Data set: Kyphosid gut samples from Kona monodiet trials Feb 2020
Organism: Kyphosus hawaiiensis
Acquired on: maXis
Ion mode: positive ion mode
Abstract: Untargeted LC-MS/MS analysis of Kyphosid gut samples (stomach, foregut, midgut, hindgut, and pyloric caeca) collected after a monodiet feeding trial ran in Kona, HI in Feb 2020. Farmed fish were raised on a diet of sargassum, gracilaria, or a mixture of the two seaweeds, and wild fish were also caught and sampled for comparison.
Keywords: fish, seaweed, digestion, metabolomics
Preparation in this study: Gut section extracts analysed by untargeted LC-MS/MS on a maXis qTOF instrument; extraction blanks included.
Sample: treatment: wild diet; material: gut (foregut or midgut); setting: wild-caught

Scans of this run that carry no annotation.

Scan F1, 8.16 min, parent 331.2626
79.044, 23; 81.060, 46; 91.046, 52; 93.061, 36; 95.077, 64; 105.062, 65; 107.078, 49; 109.093, 42; 119.078, 78; 121.094, 68; 131.079, 37; 133.095, 100; 135.111, 48; 145.096, 38; 147.111, 73; 149.127, 31; 159.112, 26; 161.127, 70; 175.144, 60; 189.160, 25; 203.176, 21; 331.263, 75

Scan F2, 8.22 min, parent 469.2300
124.930, 12; 156.959, 60; 174.969, 1; 212.988, 9; 230.997, 2; 301.209, 1; 437.203, 64; 438.207, 15; 439.206, 1; 467.313, 2; 469.230, 100

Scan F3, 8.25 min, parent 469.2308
124.930, 13; 156.958, 52; 174.968, 2; 212.988, 9; 437.204, 82; 438.208, 18; 439.211, 2; 469.230, 100

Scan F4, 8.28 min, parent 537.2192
124.930, 4; 156.960, 13; 184.069, 6; 194.999, 6; 212.983, 4; 256.259, 5; 301.210, 6; 437.205, 28; 438.202, 12; 461.416, 5; 469.229, 100; 470.237, 20; 534.295, 6; 534.510, 6; 535.288, 9

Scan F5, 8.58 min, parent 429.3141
81.060, 5; 84.032, 5; 90.968, 6; 95.076, 5; 112.992, 5; 116.010, 8; 121.092, 5; 130.043, 5; 144.007, 5; 158.959, 10; 268.297, 41; 269.298, 6; 280.298, 14; 283.244, 11; 292.302, 5; 309.260, 8; 326.291, 100; 327.297, 23; 328.295, 4; 412.284, 7; 427.340, 7; 429.314, 25

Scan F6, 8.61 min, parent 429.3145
90.967, 8; 95.076, 4; 97.093, 5; 112.996, 4; 116.009, 10; 116.045, 16; 130.044, 7; 158.957, 9; 169.020, 6; 226.948, 4; 268.297, 55; 269.300, 11; 280.299, 13; 283.241, 6; 292.301, 6; 309.259, 12; 326.293, 100; 327.294, 35; 328.288, 6; 412.285, 7; 427.329, 4; 429.313, 32

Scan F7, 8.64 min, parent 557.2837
123.110, 9; 155.009, 2; 158.956, 3; 184.070, 5; 198.971, 81; 216.981, 4; 218.920, 3; 226.949, 3; 341.303, 3; 369.337, 3; 420.384, 3; 465.235, 100; 466.239, 22; 467.247, 4; 486.432, 12; 487.434, 4; 488.450, 3; 557.281, 44

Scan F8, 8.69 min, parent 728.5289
502.333, 1; 728.528, 100

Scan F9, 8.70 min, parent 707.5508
184.069, 4; 244.226, 8; 252.266, 6; 264.267, 22; 265.252, 10; 270.278, 3; 282.278, 64; 283.282, 12; 286.236, 4; 300.289, 25; 301.292, 5; 318.301, 4; 490.462, 5; 508.474, 20; 509.476, 8; 526.484, 100; 527.487, 32; 528.490, 8; 544.495, 41; 545.497, 14; 546.499, 3

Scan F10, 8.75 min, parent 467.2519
98.973, 2; 124.930, 59; 141.934, 5; 142.942, 9; 155.005, 5; 156.959, 5; 181.969, 2; 182.976, 5; 294.315, 3; 437.209, 6; 449.240, 100; 450.244, 22; 451.249, 9; 465.288, 2; 467.251, 42

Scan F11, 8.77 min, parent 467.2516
124.930, 51; 141.935, 6; 142.942, 11; 155.005, 6; 156.960, 3; 181.968, 2; 182.980, 3; 437.203, 7; 449.240, 100; 450.244, 36; 451.247, 7; 467.253, 38

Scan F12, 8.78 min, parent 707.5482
184.069, 14; 186.074, 4; 244.225, 10; 252.269, 5; 264.267, 22; 265.254, 9; 282.277, 66; 283.280, 13; 286.234, 4; 300.288, 28; 301.290, 5; 318.300, 6; 490.460, 5; 508.471, 20; 509.479, 9; 526.483, 100; 527.485, 33; 528.488, 11; 544.494, 42; 545.498, 10; 546.500, 4; 705.516, 4

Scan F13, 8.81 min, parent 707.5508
184.070, 53; 185.074, 16; 186.074, 14; 200.948, 9; 264.268, 17; 265.253, 14; 270.277, 11; 282.278, 71; 283.281, 14; 300.288, 41; 301.294, 10; 409.173, 12; 437.203, 12; 508.476, 29; 524.443, 11; 526.484, 100; 527.485, 47; 528.479, 24; 544.494, 45; 545.498, 18; 652.473, 12; 705.512, 22

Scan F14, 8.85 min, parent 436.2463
184.885, 12; 185.883, 4; 252.872, 4; 436.246, 100

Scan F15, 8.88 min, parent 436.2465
128.945, 5; 151.068, 8; 184.885, 23; 185.885, 6; 436.245, 100

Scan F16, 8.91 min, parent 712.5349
86.085, 1; 146.976, 7; 184.070, 10; 196.069, 2; 200.948, 1; 203.049, 1; 381.149, 1; 409.175, 2; 437.206, 3; 510.495, 2; 528.476, 4; 529.476, 1; 532.472, 24; 533.478, 8; 652.459, 1; 652.496, 1; 653.474, 1; 656.461, 15; 657.469, 4; 712.533, 100

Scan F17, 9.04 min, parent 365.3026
184.884, 10; 363.176, 5; 365.301, 100

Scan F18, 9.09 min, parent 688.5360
184.069, 9; 244.226, 4; 252.267, 23; 253.269, 4; 264.267, 100; 265.270, 20; 266.276, 3; 282.278, 11; 283.280, 3; 478.462, 8; 479.464, 2; 490.462, 22; 491.464, 9; 492.475, 4; 508.472, 14; 509.476, 5; 670.525, 4

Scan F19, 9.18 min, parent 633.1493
158.958, 4; 226.949, 5; 252.231, 3; 264.265, 16; 362.853, 4; 449.247, 3; 474.466, 8; 492.482, 4; 631.431, 4; 631.479, 4; 633.149, 100

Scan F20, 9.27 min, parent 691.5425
184.069, 100; 185.071, 6; 244.224, 8; 252.266, 4; 264.267, 29; 265.269, 6; 266.282, 9; 267.286, 3; 282.274, 3; 284.292, 14; 285.296, 3; 405.200, 2; 490.464, 6; 492.481, 6; 508.472, 3; 509.480, 3; 510.488, 72; 511.491, 24; 512.494, 4; 528.499, 17; 529.501, 5; 689.456, 3

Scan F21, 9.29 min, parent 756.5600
184.069, 7; 756.561, 100

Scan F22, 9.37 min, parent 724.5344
86.087, 1; 124.992, 1; 146.976, 2; 184.069, 5; 200.952, 1; 216.919, 1; 226.948, 1; 313.274, 3; 455.252, 1; 484.321, 1; 518.495, 1; 540.477, 12; 541.479, 3; 542.482, 1; 664.469, 8; 665.474, 3; 666.476, 1; 685.437, 1; 722.460, 1; 722.959, 1; 724.534, 100

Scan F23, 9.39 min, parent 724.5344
86.086, 1; 124.992, 1; 146.975, 3; 184.069, 6; 184.887, 1; 226.951, 1; 252.874, 1; 313.272, 2; 333.242, 1; 484.328, 1; 518.492, 1; 540.477, 9; 541.478, 3; 542.480, 2; 562.483, 1; 664.467, 9; 665.472, 3; 666.477, 1; 685.437, 1; 722.464, 1; 724.534, 100

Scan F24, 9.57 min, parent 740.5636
90.969, 4; 184.070, 10; 200.949, 7; 216.923, 5; 226.948, 8; 313.273, 13; 333.242, 10; 334.250, 4; 401.295, 6; 737.438, 5; 737.534, 4; 738.546, 22; 738.618, 4; 740.565, 100

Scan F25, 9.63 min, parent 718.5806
184.068, 6; 252.267, 23; 264.266, 100; 265.270, 25; 266.277, 4; 272.255, 7; 282.279, 13; 300.285, 5; 318.300, 6; 506.495, 9; 507.497, 5; 518.492, 28; 519.497, 12; 520.508, 13; 521.513, 4; 536.502, 24; 537.509, 8; 538.516, 10; 539.525, 4; 540.471, 8; 556.531, 6; 664.479, 5

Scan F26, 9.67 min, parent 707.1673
86.084, 2; 124.993, 2; 184.069, 54; 185.071, 7; 186.069, 3; 200.951, 4; 225.052, 2; 226.947, 2; 524.507, 2; 705.398, 2; 707.167, 100

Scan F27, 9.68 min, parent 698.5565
86.086, 2; 124.993, 4; 184.069, 82; 185.073, 5; 223.060, 3; 226.948, 3; 252.267, 17; 253.269, 5; 264.266, 100; 265.270, 24; 266.278, 3; 272.257, 4; 282.278, 8; 355.068, 3; 506.490, 7; 507.496, 3; 518.495, 26; 519.496, 7; 520.509, 7; 536.503, 6; 695.472, 5; 698.555, 9

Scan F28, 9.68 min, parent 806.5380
184.069, 7; 738.549, 100; 739.551, 51; 740.554, 12; 741.558, 2; 760.538, 2

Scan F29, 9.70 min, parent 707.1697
184.069, 35; 185.071, 4; 186.073, 4; 200.948, 5; 226.951, 1; 299.063, 2; 301.059, 1; 336.932, 3; 356.067, 2; 357.064, 2; 361.027, 2; 704.609, 1; 707.168, 100

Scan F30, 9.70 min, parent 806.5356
184.069, 11; 738.549, 100; 739.552, 41; 740.557, 9; 741.566, 3; 760.533, 2

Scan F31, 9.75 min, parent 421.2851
90.969, 6; 158.961, 4; 184.884, 6; 209.055, 3; 223.083, 3; 251.079, 100; 252.082, 17; 295.151, 2; 308.156, 6; 309.160, 11; 310.161, 2; 321.166, 5; 350.199, 9; 351.201, 3; 421.282, 10

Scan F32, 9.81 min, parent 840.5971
184.067, 3; 200.950, 3; 226.951, 5; 264.269, 5; 265.264, 2; 282.275, 4; 283.282, 2; 300.288, 3; 336.924, 2; 430.916, 2; 658.579, 6; 659.578, 3; 660.628, 2; 671.464, 2; 672.475, 2; 676.595, 2; 776.566, 11; 777.570, 4; 836.657, 5; 837.659, 9; 838.666, 4; 840.595, 100

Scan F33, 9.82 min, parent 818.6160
90.967, 5; 184.068, 10; 226.948, 14; 252.267, 24; 264.266, 100; 265.268, 16; 266.283, 8; 282.277, 15; 283.278, 4; 591.490, 8; 592.532, 6; 616.602, 4; 617.597, 5; 620.542, 22; 621.547, 13; 622.556, 8; 638.557, 10; 639.553, 10; 649.481, 8; 800.605, 7; 801.617, 5; 816.590, 4

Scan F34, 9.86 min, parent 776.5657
184.070, 1; 200.949, 2; 336.925, 1; 348.285, 2; 349.287, 1; 494.310, 1; 550.481, 2; 614.515, 1; 776.566, 100

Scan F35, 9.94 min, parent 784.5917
502.334, 1; 784.591, 100

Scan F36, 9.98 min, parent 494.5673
90.968, 9; 158.958, 8; 184.884, 13; 226.949, 4; 494.568, 100

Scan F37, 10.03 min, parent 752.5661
158.962, 3; 184.071, 4; 216.917, 6; 218.919, 3; 226.949, 4; 257.225, 2; 300.287, 2; 518.454, 5; 693.349, 4; 709.378, 100; 710.382, 49; 711.378, 41; 712.384, 18; 713.377, 4; 749.410, 2; 752.565, 93

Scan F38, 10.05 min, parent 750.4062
158.956, 5; 200.946, 4; 216.920, 4; 226.948, 7; 567.418, 3; 685.477, 4; 693.355, 3; 709.379, 100; 710.382, 43; 711.382, 56; 712.384, 20; 748.570, 3

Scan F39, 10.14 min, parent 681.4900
90.968, 3; 115.080, 3; 158.961, 3; 216.919, 6; 226.947, 6; 285.244, 4; 655.462, 5; 681.491, 100

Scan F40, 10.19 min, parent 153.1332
96.073, 11; 98.074, 5; 111.085, 6; 125.100, 12; 153.133, 100

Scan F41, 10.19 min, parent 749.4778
158.960, 4; 184.071, 3; 216.920, 4; 226.949, 5; 300.288, 3; 493.268, 4; 548.538, 2; 566.547, 6; 681.493, 100; 682.494, 39; 683.497, 10; 684.487, 2; 703.467, 4; 709.377, 28; 710.379, 11; 711.384, 10; 712.371, 2

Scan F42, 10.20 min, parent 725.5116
90.967, 10; 146.977, 9; 158.959, 17; 200.947, 11; 216.920, 26; 218.918, 8; 226.949, 44; 252.874, 8; 284.811, 6; 295.151, 6; 320.862, 9; 352.810, 7; 352.892, 11; 540.477, 7; 664.464, 5; 666.481, 13; 685.441, 19; 686.440, 9; 722.549, 13; 723.504, 29; 725.510, 100

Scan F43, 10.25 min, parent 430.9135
90.967, 30; 135.073, 4; 137.089, 5; 149.090, 17; 158.959, 35; 159.964, 4; 163.106, 16; 164.112, 4; 165.086, 100; 166.090, 15; 173.092, 5; 175.107, 4; 177.085, 19; 177.125, 5; 184.885, 12; 187.108, 5; 191.103, 16; 205.118, 13; 219.133, 11; 226.950, 22; 429.335, 5; 429.367, 13

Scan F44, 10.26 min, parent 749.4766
158.957, 4; 216.917, 5; 218.918, 2; 226.948, 5; 282.278, 2; 352.801, 2; 493.278, 3; 566.553, 7; 584.427, 5; 680.587, 2; 681.492, 100; 682.494, 38; 683.495, 8; 693.354, 3; 703.472, 2; 709.380, 50; 710.385, 25; 711.380, 30; 712.386, 7

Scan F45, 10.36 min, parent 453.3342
90.968, 12; 123.035, 6; 156.957, 4; 158.960, 8; 184.886, 5; 187.032, 100; 188.036, 11; 205.043, 7; 209.079, 5; 216.921, 5; 451.216, 4; 453.331, 14

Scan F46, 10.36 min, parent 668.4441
90.967, 7; 158.959, 17; 200.951, 4; 226.949, 26; 299.260, 4; 362.927, 4; 532.469, 100; 533.474, 44; 534.469, 4; 579.334, 8; 580.334, 5; 581.335, 4

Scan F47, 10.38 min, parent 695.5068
90.967, 1; 158.958, 4; 216.916, 1; 226.950, 5; 290.285, 1; 532.474, 2; 533.457, 3; 534.462, 1; 555.395, 2; 556.405, 6; 557.412, 1; 581.420, 1; 693.496, 1; 695.507, 100

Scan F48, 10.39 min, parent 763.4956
158.960, 2; 226.948, 5; 493.271, 3; 532.469, 9; 533.462, 3; 695.507, 100; 696.509, 39; 697.517, 12; 717.485, 2

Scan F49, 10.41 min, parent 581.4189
187.054, 9; 216.923, 1; 237.109, 1; 579.335, 2; 581.419, 100

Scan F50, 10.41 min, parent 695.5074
158.959, 10; 200.951, 3; 216.916, 4; 226.948, 16; 282.278, 4; 341.307, 3; 532.472, 17; 556.398, 5; 581.416, 9; 582.422, 3; 695.509, 100

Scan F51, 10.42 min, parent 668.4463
158.958, 12; 200.953, 3; 226.948, 16; 311.296, 2; 532.471, 100; 533.474, 35; 534.479, 7; 535.486, 2; 580.334, 2; 603.402, 4; 666.432, 2

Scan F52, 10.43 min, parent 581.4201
90.967, 3; 158.961, 2; 187.054, 6; 252.875, 2; 264.269, 3; 578.661, 3; 579.327, 3; 581.421, 100

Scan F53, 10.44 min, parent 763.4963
158.960, 3; 226.950, 10; 532.470, 3; 695.509, 100; 696.511, 45; 697.514, 8; 717.493, 4

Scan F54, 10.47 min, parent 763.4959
158.958, 14; 200.949, 6; 216.920, 12; 218.919, 4; 226.949, 42; 352.806, 4; 356.220, 4; 362.929, 4; 532.473, 5; 695.509, 100; 696.510, 57; 697.521, 11; 717.510, 4; 760.588, 4

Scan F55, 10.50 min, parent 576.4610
90.967, 1; 134.998, 1; 142.934, 4; 158.958, 1; 164.916, 4; 200.948, 2; 334.233, 7; 335.237, 2; 352.245, 2; 515.369, 1; 519.443, 1; 573.515, 1; 576.461, 100

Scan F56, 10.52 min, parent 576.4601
134.998, 1; 142.931, 3; 158.957, 1; 164.916, 2; 200.949, 2; 216.921, 2; 265.210, 1; 334.234, 8; 335.234, 2; 352.247, 1; 519.437, 1; 573.411, 1; 573.503, 1; 574.538, 1; 576.460, 100

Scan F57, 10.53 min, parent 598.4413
90.968, 13; 158.958, 45; 164.914, 4; 200.949, 19; 226.948, 53; 227.956, 3; 342.204, 5; 356.217, 57; 357.221, 12; 362.927, 3; 532.470, 7; 534.479, 6; 595.461, 3; 598.443, 100

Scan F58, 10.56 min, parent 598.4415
90.967, 29; 158.959, 65; 200.950, 34; 226.948, 100; 311.293, 4; 324.897, 4; 356.217, 43; 357.220, 21; 532.468, 10; 534.485, 32; 596.498, 5; 596.598, 5; 598.441, 73

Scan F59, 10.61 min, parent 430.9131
90.967, 66; 158.958, 100; 159.966, 4; 184.883, 6; 226.948, 50; 429.317, 7

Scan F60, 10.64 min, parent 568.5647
90.968, 18; 111.107, 4; 158.958, 73; 200.947, 12; 226.949, 76; 227.954, 5; 252.265, 9; 254.280, 5; 270.277, 8; 282.279, 78; 283.281, 15; 284.293, 5; 300.290, 100; 301.291, 21; 310.314, 10; 311.312, 7; 312.325, 29; 313.323, 6; 497.260, 5; 499.262, 4; 566.570, 7; 568.569, 40

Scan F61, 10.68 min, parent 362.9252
90.968, 100; 158.959, 62; 226.946, 21; 361.146, 15; 361.275, 6

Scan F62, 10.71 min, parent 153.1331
96.072, 10; 97.075, 3; 98.077, 4; 111.083, 5; 125.100, 8; 153.133, 100

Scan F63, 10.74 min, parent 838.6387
90.966, 2; 158.959, 2; 164.919, 1; 200.949, 3; 226.948, 20; 227.956, 1; 232.904, 1; 294.939, 2; 362.926, 6; 430.916, 5; 497.261, 2; 566.893, 2; 662.608, 2; 663.615, 2; 680.622, 1; 768.598, 2; 838.637, 100
